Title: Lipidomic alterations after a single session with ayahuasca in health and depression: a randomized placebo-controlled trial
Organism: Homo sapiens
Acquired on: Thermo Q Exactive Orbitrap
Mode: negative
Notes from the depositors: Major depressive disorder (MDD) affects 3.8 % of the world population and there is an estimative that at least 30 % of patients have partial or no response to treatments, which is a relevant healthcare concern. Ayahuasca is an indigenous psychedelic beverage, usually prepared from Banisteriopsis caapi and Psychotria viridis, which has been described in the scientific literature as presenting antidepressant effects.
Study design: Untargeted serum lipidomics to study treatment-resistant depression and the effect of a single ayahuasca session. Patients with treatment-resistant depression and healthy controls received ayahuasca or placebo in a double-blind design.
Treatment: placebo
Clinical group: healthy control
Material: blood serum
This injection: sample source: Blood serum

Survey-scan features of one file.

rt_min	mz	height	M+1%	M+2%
11.45	320.1097	2.4e5	-	-
11.45	188.0352	2.3e5	-	-
11.45	385.2231	2.1e5	-	-
11.45	397.1620	2.1e5	-	-
11.45	381.1684	2.0e5	-	-
11.46	432.9508	2.9e5	-	-
11.46	283.1185	2.3e5	-	-
11.46	471.2605	1.9e5	-	-
11.47	461.2759	3.2e5	-	-
11.47	563.5769	2.6e5	-	-
11.47	141.0123	2.4e5	-	-
11.47	224.0232	2.3e5	-	-
11.48	101.0608	2.4e5	-	-
11.48	440.9655	1.8e5	-	-
11.49	347.2076	2.5e5	-	-
11.49	209.0671	1.6e5	-	-
11.50	121.9441	3.5e5	-	-
11.50	365.2359	2.8e5	-	-
11.50	309.1111	2.1e5	-	-
11.50	317.1243	2.1e5	-	-
11.50	540.3469	2.0e5	-	-
11.50	431.2649	2.0e5	-	-
11.50	627.0181	1.9e5	-	-
11.50	523.3306	1.7e5	-	-
11.52	237.9928	2.2e5	-	-
11.52	422.2049	1.9e5	-	-
11.53	280.9789	3.4e5	-	-
11.53	287.0448	2.8e5	-	-
11.53	351.2518	2.8e5	-	-
11.53	127.0401	2.8e5	-	-
11.53	651.2463	2.6e5	-	-
11.53	475.1750	2.5e5	-	-
11.53	359.2440	2.1e5	-	-
11.53	216.9177	1.7e5	-	-
11.54	717.7490	4.3e5	63	-
11.54	141.0112	3.6e5	-	-
11.54	519.2408	2.4e5	-	-
11.54	271.1554	2.4e5	-	-
11.54	341.1605	2.4e5	-	-
11.55	549.5617	3.5e5	-	-
11.55	379.1976	2.9e5	-	-
11.55	353.3062	2.8e5	-	-
11.55	485.3083	2.7e5	-	-
11.55	306.0266	2.5e5	-	-
11.55	283.2280	2.4e5	-	-
11.55	409.3322	2.3e5	-	-
11.55	343.1394	2.3e5	-	-
11.55	202.9970	2.2e5	-	-
11.55	253.1071	2.2e5	-	-
11.55	416.9755	2.0e5	-	-
11.55	217.0872	1.6e5	-	-
11.57	411.1790	3.0e5	-	-
11.57	465.9868	2.4e5	-	-
11.57	243.1965	2.3e5	-	-
11.57	478.2295	2.3e5	-	-
11.57	591.6088	2.0e5	-	-
11.57	495.4419	1.8e5	-	-
11.58	495.2247	3.3e5	-	-
11.58	422.3020	3.0e5	-	-
11.58	591.3188	2.8e5	-	-
11.58	487.2547	2.6e5	-	-
11.58	301.0108	2.3e5	-	-
11.58	424.3877	2.1e5	-	-
11.59	669.2959	3.3e5	-	-
11.59	397.1624	2.8e5	-	-
11.59	351.1218	2.4e5	-	-
11.59	315.2540	2.0e5	-	-
11.60	847.6522	3.9e5	-	-
11.60	256.2001	3.5e5	-	-
11.60	173.0042	3.4e5	-	-
11.60	135.0452	2.7e5	-	-
11.60	187.0099	2.6e5	-	-
11.60	520.9709	2.4e5	-	-
11.60	273.0983	2.4e5	-	-
11.60	340.2937	2.4e5	-	-
11.60	418.2155	1.9e5	-	-
11.61	484.3131	1.8e5	-	-
11.63	759.7961	3.9e5	-	-
11.63	471.2598	2.0e5	-	-
11.64	217.0136	4.0e5	-	-
11.64	491.2484	3.0e5	-	-
11.64	394.2705	2.4e5	-	-
11.64	203.9826	2.3e5	-	-
11.64	149.0607	2.1e5	-	-
11.65	168.0302	2.7e5	-	-
11.65	125.0971	2.6e5	-	-
11.65	577.5923	2.4e5	-	-
11.65	475.2910	1.9e5	-	-
11.66	203.0925	1.6e5	-	-
11.66	141.0615	1.5e5	-	-
11.67	787.8277	3.7e5	-	-
11.67	337.2055	2.9e5	-	-
11.67	427.3063	2.1e5	-	-
11.67	208.0155	1.9e5	-	-
11.69	387.2753	2.5e5	-	-
11.69	323.1686	2.5e5	-	-
11.69	141.0123	2.4e5	-	-
11.69	415.2704	2.0e5	-	-
11.70	1164.8956	3.1e5	-	-
11.70	253.1433	3.0e5	-	-
11.70	531.3171	2.8e5	-	-
11.70	1163.8939	2.3e5	-	-
11.70	399.2752	2.2e5	-	-
11.70	255.0877	2.0e5	-	-
11.71	381.3737	4.1e5	-	-
11.71	457.2448	3.8e5	-	-
11.71	801.8426	2.6e5	-	-
11.71	419.2399	2.6e5	-	-
11.71	515.3006	2.6e5	-	-
11.71	253.1073	2.5e5	-	-
11.71	413.3274	2.5e5	-	-
11.71	483.1735	2.5e5	-	-
11.71	321.1113	2.4e5	-	-
11.71	291.1451	2.3e5	-	-
11.71	517.2648	2.1e5	-	-
11.71	182.9887	1.8e5	-	-
11.72	323.2208	3.9e5	-	-
11.72	313.1295	3.5e5	-	-
11.72	141.0921	2.7e5	-	-
11.72	112.0768	2.6e5	-	-
11.72	381.1683	2.4e5	-	-
11.72	213.0769	2.2e5	-	-
11.72	224.0234	2.1e5	-	-
11.72	283.2282	2.0e5	-	-
11.72	267.2329	1.9e5	-	-
11.73	369.1279	3.1e5	-	-
11.73	347.2076	3.0e5	-	-
11.73	269.1029	2.2e5	-	-
11.74	591.3182	2.6e5	-	-
11.74	337.1422	2.6e5	-	-
11.74	254.9611	2.5e5	-	-
11.74	320.1099	2.2e5	-	-
11.76	453.3950	3.9e5	-	-
11.76	227.0536	2.9e5	-	-
11.76	340.2937	2.7e5	-	-
11.76	297.1345	2.5e5	-	-
11.77	108.9965	2.8e5	-	-
11.77	315.2540	2.4e5	-	-
11.77	317.1242	2.0e5	-	-
11.78	187.0976	4.6e5	-	-
11.78	417.2495	4.0e5	-	-
11.78	367.2853	4.0e5	-	-
11.78	200.1738	3.7e5	-	-
11.78	397.3321	3.4e5	-	-
11.78	778.5861	3.3e5	-	-
11.78	447.2712	3.3e5	-	-
11.78	153.0921	3.3e5	-	-
11.78	443.2284	2.6e5	-	-
11.78	387.2391	2.2e5	-	-
11.78	313.2024	2.1e5	-	-
11.78	195.1026	2.0e5	-	-
11.78	275.1138	1.6e5	-	-
11.79	192.1394	4.4e5	-	-
11.79	341.2229	3.2e5	-	-
11.79	355.1762	3.0e5	-	-
11.79	151.0400	3.0e5	-	-
11.79	591.5720	2.3e5	-	-
11.79	141.0532	2.1e5	-	-
11.79	559.3119	1.8e5	-	-
11.81	303.1814	3.9e5	-	-
11.81	127.0400	3.4e5	-	-
11.81	536.2714	2.9e5	-	-
11.81	283.1184	2.7e5	-	-
11.81	477.2703	2.7e5	-	-
11.81	341.3061	2.6e5	-	-
11.81	409.3322	2.6e5	-	-
11.81	371.2801	2.5e5	-	-
11.81	243.0873	2.4e5	-	-
11.81	165.0669	2.3e5	-	-
11.81	843.8890	2.2e5	-	-
11.81	424.3879	2.1e5	-	-
11.82	549.5251	3.3e5	-	-
11.82	517.3013	3.2e5	-	-
11.82	214.1531	3.1e5	-	-
11.82	459.2237	3.0e5	-	-
11.82	351.2519	2.6e5	-	-
11.82	397.1616	2.6e5	-	-
11.82	425.1948	1.8e5	-	-
11.83	684.5977	4.7e5	-	-
11.83	507.4780	4.6e5	-	-
11.83	425.3273	3.0e5	-	-
11.83	295.0953	2.8e5	-	-
11.83	287.0447	2.4e5	-	-
11.83	208.0156	2.3e5	-	-
11.83	489.2334	2.2e5	-	-
11.83	392.1562	2.1e5	-	-
11.83	353.3425	2.1e5	-	-
11.83	343.2485	2.0e5	-	-
11.83	483.1734	1.9e5	-	-
11.83	270.2156	1.8e5	-	-
11.84	371.2075	4.5e5	-	-
11.84	329.2333	4.3e5	-	-
11.84	405.2130	4.2e5	-	-
11.84	489.2706	3.9e5	-	-
11.84	387.1660	3.7e5	-	-
11.84	158.1267	3.7e5	-	-
11.84	494.2243	2.9e5	-	-
11.84	380.1576	2.6e5	-	-
11.84	277.1293	2.5e5	-	-
11.84	477.3066	2.3e5	-	-
11.84	353.2157	2.2e5	-	-
11.84	233.1029	2.1e5	-	-
11.84	145.0870	2.0e5	-	-
11.85	155.1077	4.1e5	-	-
11.85	299.2228	3.2e5	-	-
11.85	267.2333	2.7e5	-	-
11.85	143.0349	2.6e5	-	-
11.85	533.2961	2.5e5	-	-
11.85	394.2704	2.4e5	-	-
11.86	229.1444	4.5e5	-	-
11.86	327.2177	3.7e5	-	-
11.86	473.2389	3.6e5	-	-
11.86	172.1424	3.4e5	-	-
11.86	311.2592	3.4e5	-	-
11.86	523.2560	3.1e5	-	-
11.86	471.2595	3.0e5	-	-
11.86	282.2521	2.8e5	-	-
11.86	273.0983	2.6e5	-	-
11.88	309.1112	3.7e5	-	-
11.88	311.1500	3.1e5	-	-
11.88	515.2848	2.7e5	-	-
11.88	225.1496	2.5e5	-	-
11.88	369.1682	2.1e5	-	-
11.88	335.1267	2.0e5	-	-
11.89	447.2238	4.3e5	-	-
11.89	668.6025	4.0e5	-	-
11.89	643.5549	3.6e5	-	-
11.89	477.2701	3.6e5	-	-
11.89	391.1975	3.5e5	-	-
11.89	387.2390	3.4e5	-	-
11.89	561.3267	3.2e5	-	-
11.89	353.3062	3.1e5	-	-
11.89	401.2543	2.8e5	-	-
11.89	365.2360	2.7e5	-	-
11.89	395.3529	2.6e5	-	-
11.89	383.3167	2.5e5	-	-
11.89	452.2143	2.4e5	-	-
11.89	466.4347	2.4e5	-	-
11.89	214.1894	2.3e5	-	-
11.89	552.2654	2.2e5	-	-
11.89	424.3879	2.1e5	-	-
11.89	443.3015	1.9e5	-	-
11.90	419.2284	4.3e5	-	-
11.90	341.2332	4.2e5	-	-
11.90	433.2442	3.7e5	-	-
11.90	531.2827	3.7e5	-	-
11.90	459.3272	3.5e5	-	-
11.90	202.0295	3.4e5	-	-
11.90	269.1396	3.2e5	-	-
11.90	355.2854	3.0e5	-	-
11.90	385.2958	2.2e5	-	-
11.90	387.2752	2.1e5	-	-
11.90	221.1546	2.0e5	-	-
11.91	461.2394	4.4e5	-	-
11.91	257.2123	4.2e5	-	-
11.91	375.2388	3.9e5	-	-
11.91	271.1916	3.7e5	-	-
11.91	509.3544	3.5e5	-	-
11.91	245.1394	3.5e5	-	-
11.91	200.1737	3.3e5	-	-
11.91	515.3226	2.6e5	-	-
11.91	519.1490	2.6e5	-	-
11.91	352.2128	2.4e5	-	-
11.93	217.0134	3.5e5	-	-
11.93	399.2028	3.4e5	-	-
11.94	309.2050	4.4e5	-	-
11.94	385.1874	3.6e5	-	-
11.94	409.4049	2.6e5	-	-
11.94	492.2453	2.4e5	-	-
11.94	151.0764	2.1e5	-	-
11.94	425.3638	2.1e5	-	-
11.95	315.1811	4.4e5	-	-
11.95	341.2697	4.4e5	-	-
11.95	429.2129	4.2e5	-	-
11.95	399.2387	3.9e5	-	-
11.95	345.1919	3.7e5	-	-
11.95	311.2229	3.5e5	-	-
11.95	531.3172	3.5e5	-	-
11.95	321.1111	3.0e5	-	-
11.95	495.4420	3.0e5	-	-
11.95	467.3741	2.8e5	-	-
11.95	621.0008	2.6e5	-	-
11.95	508.2400	2.6e5	-	-
11.95	377.1822	2.4e5	-	-
11.95	397.2230	2.1e5	-	-
11.95	229.0382	2.1e5	-	-
11.95	399.2749	1.8e5	-	-
11.96	178.1237	4.6e5	-	-
11.96	415.1974	4.6e5	-	-
11.96	296.0655	4.0e5	-	-
11.96	213.1134	3.8e5	-	-
11.96	187.1340	3.7e5	-	-
11.96	408.1896	3.7e5	-	-
11.96	373.2231	3.6e5	-	-
11.96	501.2706	3.3e5	-	-
11.96	343.2124	3.2e5	-	-
11.96	419.2651	3.2e5	-	-
11.96	257.1760	3.2e5	-	-
11.96	443.2286	3.0e5	-	-
11.96	267.1238	3.0e5	-	-
11.96	451.2108	2.9e5	-	-
11.96	377.2181	2.8e5	-	-
11.96	173.0042	2.3e5	-	-
11.96	457.9990	2.0e5	-	-
11.97	403.2338	4.1e5	-	-
11.97	213.0155	3.5e5	-	-
11.97	319.1399	2.8e5	-	-
11.97	385.2596	2.7e5	-	-
11.97	450.1983	2.7e5	-	-
11.97	357.1559	2.7e5	-	-
11.97	165.0669	2.5e5	-	-
11.97	317.1242	2.4e5	-	-
11.97	287.9943	2.3e5	-	-
11.99	173.1182	4.5e5	-	-
11.99	269.1761	3.5e5	-	-
11.99	285.0263	3.1e5	-	-
11.99	281.1396	2.3e5	-	-
11.99	369.2647	2.2e5	-	-
11.99	320.1099	2.2e5	-	-
11.99	341.3061	2.0e5	-	-
12.00	228.0408	2.7e5	-	-
12.00	455.2652	2.4e5	-	-
12.01	303.1450	4.1e5	-	-
12.01	670.5734	2.7e5	-	-
12.01	435.2233	2.5e5	-	-
12.01	464.0154	2.5e5	-	-
12.01	150.0018	2.3e5	-	-
12.01	380.1570	1.9e5	-	-
12.01	264.1606	1.9e5	-	-
12.02	313.2385	4.4e5	-	-
12.02	217.0136	3.7e5	-	-
12.02	369.1276	3.6e5	-	-
12.02	291.1451	2.9e5	-	-
12.02	355.1763	2.6e5	-	-
12.02	343.1399	2.5e5	-	-
12.02	477.2341	2.1e5	-	-
12.03	309.1737	4.0e5	-	-
12.03	379.1977	3.1e5	-	-
12.03	329.1970	3.0e5	-	-
12.03	141.0226	3.0e5	-	-
12.03	187.0612	2.8e5	-	-
12.03	172.1061	2.0e5	-	-
12.04	363.2028	4.6e5	-	-
12.04	487.2907	3.2e5	-	-
12.04	509.3574	2.6e5	-	-
12.04	243.1965	2.5e5	-	-
12.04	489.1910	2.5e5	-	-
12.04	447.0354	2.4e5	-	-
12.04	422.2056	2.3e5	-	-
12.06	327.1450	3.6e5	-	-
12.06	159.1026	3.5e5	-	-
12.06	261.1344	3.1e5	-	-
12.06	110.9758	3.1e5	-	-
12.06	385.2233	3.1e5	-	-
12.06	359.2439	3.0e5	-	-
12.06	255.1604	2.9e5	-	-
12.06	668.6023	2.4e5	-	-
12.06	352.2128	2.3e5	-	-
12.06	377.9668	2.3e5	-	-
12.06	400.9984	2.1e5	-	-
12.06	247.1186	2.1e5	-	-
12.06	277.1293	2.0e5	-	-
12.07	287.1865	4.0e5	-	-
12.07	211.1340	3.8e5	-	-
12.07	450.1985	2.5e5	-	-
12.07	195.1027	2.3e5	-	-
12.07	431.1919	2.2e5	-	-
12.08	301.2021	3.9e5	-	-
12.08	418.2152	3.4e5	-	-
12.08	461.2757	3.0e5	-	-
12.08	341.1605	2.9e5	-	-
12.08	227.0537	2.9e5	-	-
12.08	447.2712	2.8e5	-	-
12.08	197.0817	2.7e5	-	-
12.08	166.0873	2.7e5	-	-
12.08	369.1916	2.6e5	-	-
12.08	615.3232	2.5e5	-	-
12.08	211.0977	2.1e5	-	-
12.08	295.2279	1.7e5	-	-
12.09	183.1026	3.8e5	-	-
12.09	125.9948	3.6e5	-	-
12.09	333.1919	3.4e5	-	-
12.09	231.1238	2.9e5	-	-
12.09	135.0452	2.7e5	-	-
12.09	427.2339	2.6e5	-	-
12.09	415.2702	2.4e5	-	-
12.09	465.9865	2.3e5	-	-
12.09	353.0136	2.2e5	-	-
12.09	351.2519	2.2e5	-	-
12.09	245.1758	2.2e5	-	-
12.09	361.0424	1.7e5	-	-
12.11	661.5482	4.1e5	-	-
12.11	139.0765	3.3e5	-	-
12.11	392.1564	3.1e5	-	-
12.11	145.0869	2.6e5	-	-
12.11	471.2594	2.6e5	-	-
12.11	397.2239	2.5e5	-	-
12.11	111.0452	2.2e5	-	-
12.12	403.2700	3.6e5	-	-
12.12	206.9945	3.4e5	-	-
